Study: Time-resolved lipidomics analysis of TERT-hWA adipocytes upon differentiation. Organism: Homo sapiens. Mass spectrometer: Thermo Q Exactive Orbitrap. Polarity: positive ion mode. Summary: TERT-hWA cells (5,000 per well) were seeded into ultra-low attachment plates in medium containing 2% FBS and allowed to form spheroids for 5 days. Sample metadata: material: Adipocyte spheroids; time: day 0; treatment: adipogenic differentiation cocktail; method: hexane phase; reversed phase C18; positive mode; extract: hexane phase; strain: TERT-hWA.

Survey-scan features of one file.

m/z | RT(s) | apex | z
252.1890 | 1646 | 1.0e5 | -
288.2255 | 1646 | 8.6e4 | -
276.2175 | 1646 | 7.9e4 | -
292.1758 | 1646 | 5.9e4 | -
290.9526 | 1646 | 5.9e4 | -
278.1602 | 1646 | 5.5e4 | -
311.2207 | 1648 | 7.5e4 | -
389.2689 | 1648 | 6.4e4 | -
585.4770 | 1648 | 5.3e4 | -
262.9130 | 1651 | 1.9e5 | -
334.1864 | 1651 | 1.5e5 | -
285.1694 | 1651 | 8.2e4 | -
352.2338 | 1651 | 6.3e4 | -
384.3474 | 1651 | 6.1e4 | -
580.4947 | 1651 | 5.2e4 | -
493.4092 | 1654 | 2.3e5 | -
344.2281 | 1654 | 1.2e5 | -
571.4618 | 1654 | 1.2e5 | -
626.2381 | 1654 | 1.1e5 | -
285.2428 | 1654 | 8.3e4 | -
427.8473 | 1654 | 8.3e4 | -
267.2321 | 1654 | 6.8e4 | -
330.2641 | 1654 | 6.5e4 | -
257.2114 | 1654 | 6.3e4 | -
414.3135 | 1656 | 1.6e5 | -
289.9319 | 1656 | 1.3e5 | -
326.2691 | 1656 | 1.0e5 | -
347.8905 | 1656 | 8.8e4 | -
293.2102 | 1656 | 8.2e4 | -
392.2289 | 1656 | 7.3e4 | -
400.2491 | 1656 | 7.0e4 | -
638.6571 | 1656 | 6.7e4 | -
302.1594 | 1656 | 5.6e4 | -
329.2109 | 1656 | 5.2e4 | -
378.2129 | 1659 | 1.5e5 | -
352.3063 | 1659 | 1.4e5 | -
251.2007 | 1659 | 1.3e5 | -
297.1314 | 1659 | 1.2e5 | -
470.2465 | 1659 | 1.1e5 | -
374.3270 | 1659 | 7.0e4 | -
